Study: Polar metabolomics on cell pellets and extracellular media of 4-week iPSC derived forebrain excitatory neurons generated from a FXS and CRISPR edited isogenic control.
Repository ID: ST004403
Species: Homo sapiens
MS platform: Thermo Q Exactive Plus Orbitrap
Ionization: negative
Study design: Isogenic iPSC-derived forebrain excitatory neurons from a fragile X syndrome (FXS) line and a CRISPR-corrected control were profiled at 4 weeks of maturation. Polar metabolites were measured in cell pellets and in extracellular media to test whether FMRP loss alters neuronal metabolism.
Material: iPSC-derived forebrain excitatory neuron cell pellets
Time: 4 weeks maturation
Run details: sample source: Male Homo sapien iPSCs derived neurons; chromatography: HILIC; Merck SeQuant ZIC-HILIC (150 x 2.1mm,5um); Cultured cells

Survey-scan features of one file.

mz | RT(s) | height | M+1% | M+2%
93.000 | 495 | 6.3e4 | - | -
174.113 | 497 | 3.0e5 | - | -
174.062 | 497 | 1.6e5 | - | -
72.008 | 497 | 1.5e5 | - | -
185.118 | 497 | 7.5e4 | - | -
96.984 | 497 | 7.3e4 | - | -
80.010 | 497 | 6.2e4 | - | -
82.945 | 497 | 5.7e4 | - | -
95.979 | 498 | 4.0e5 | - | -
174.023 | 498 | 3.6e5 | - | -
91.029 | 498 | 3.1e5 | - | -
130.040 | 498 | 2.0e5 | - | -
138.019 | 498 | 8.1e4 | - | -
204.089 | 498 | 7.9e4 | - | -
471.106 | 498 | 7.7e4 | 15 | -
228.089 | 498 | 7.6e4 | - | -
412.032 | 498 | 7.1e4 | - | -
78.965 | 498 | 7.0e4 | - | -
71.012 | 500 | 1.7e5 | - | -
128.039 | 500 | 1.2e5 | - | -
176.071 | 500 | 9.2e4 | - | -
254.078 | 500 | 9.1e4 | - | -
243.062 | 500 | 6.6e4 | - | -
315.081 | 500 | 2.2e5 | - | -
166.053 | 501 | 3.3e5 | - | -
90.970 | 501 | 1.0e5 | - | -
154.058 | 501 | 6.0e4 | - | -
96.976 | 502 | 2.8e5 | - | -
152.534 | 502 | 2.6e5 | - | -
343.076 | 502 | 1.5e5 | 26 | -
309.076 | 502 | 1.2e5 | - | -
76.028 | 502 | 7.8e4 | - | -
99.007 | 502 | 7.7e4 | - | -
273.093 | 502 | 7.5e4 | - | -
225.089 | 502 | 7.0e4 | - | -
224.056 | 502 | 5.6e4 | - | -
152.001 | 504 | 3.1e5 | - | -
128.039 | 504 | 1.3e5 | - | -
97.045 | 504 | 1.1e5 | - | -
357.036 | 504 | 5.6e4 | - | -
521.133 | 504 | 8.0e4 | - | -
118.040 | 505 | 4.5e5 | - | -
90.008 | 505 | 3.8e5 | - | -
272.089 | 505 | 3.7e5 | - | -
105.045 | 505 | 3.7e5 | - | -
124.050 | 505 | 3.5e5 | - | -
130.040 | 505 | 3.2e5 | - | -
146.034 | 505 | 2.1e5 | - | -
371.071 | 505 | 1.7e5 | - | -
111.019 | 505 | 1.6e5 | - | -
185.082 | 505 | 1.3e5 | - | -
228.089 | 505 | 1.1e5 | - | -
489.143 | 505 | 1.1e5 | - | -
98.035 | 505 | 9.9e4 | - | -
243.099 | 505 | 8.8e4 | - | -
288.066 | 505 | 8.7e4 | - | -
77.968 | 505 | 7.6e4 | - | -
253.084 | 505 | 7.2e4 | - | -
237.090 | 505 | 6.8e4 | - | -
242.105 | 505 | 6.3e4 | - | -
145.988 | 507 | 1.2e5 | - | -
119.053 | 507 | 1.1e5 | - | -
301.065 | 507 | 5.9e4 | - | -
146.051 | 508 | 2.9e5 | - | -
74.020 | 508 | 1.3e5 | - | -
90.970 | 508 | 1.1e5 | - | -
228.205 | 508 | 9.6e4 | - | -
490.147 | 508 | 6.5e4 | - | -
96.976 | 509 | 2.6e5 | - | -
174.061 | 511 | 4.8e5 | - | -
72.008 | 511 | 4.5e5 | - | -
108.041 | 511 | 1.4e5 | - | -
236.030 | 511 | 6.6e4 | - | -
349.089 | 511 | 6.3e4 | - | -
233.154 | 511 | 5.5e4 | - | -
147.042 | 512 | 3.3e5 | - | -
151.062 | 512 | 2.8e5 | - | -
145.050 | 512 | 2.7e5 | - | -
287.102 | 512 | 2.3e5 | - | -
110.035 | 512 | 1.3e5 | - | -
351.094 | 512 | 8.5e4 | - | -
246.063 | 512 | 8.2e4 | - | -
242.104 | 512 | 6.8e4 | - | -
383.084 | 512 | 5.9e4 | - | -
84.008 | 514 | 3.4e5 | - | -
136.042 | 514 | 1.9e5 | - | -
299.113 | 514 | 1.7e5 | - | -
695.245 | 514 | 7.1e4 | - | -
245.057 | 514 | 6.3e4 | - | -
72.008 | 515 | 3.1e5 | - | -
257.091 | 515 | 1.7e5 | - | -
138.019 | 515 | 1.3e5 | - | -
155.065 | 515 | 1.2e5 | - | -
129.031 | 515 | 1.1e5 | - | -
152.995 | 515 | 1.1e5 | - | -
160.064 | 515 | 1.0e5 | - | -
221.104 | 515 | 8.2e4 | - | -
572.163 | 515 | 5.7e4 | 23 | -
397.115 | 517 | 4.0e5 | 10 | 2
305.119 | 517 | 7.1e4 | - | -
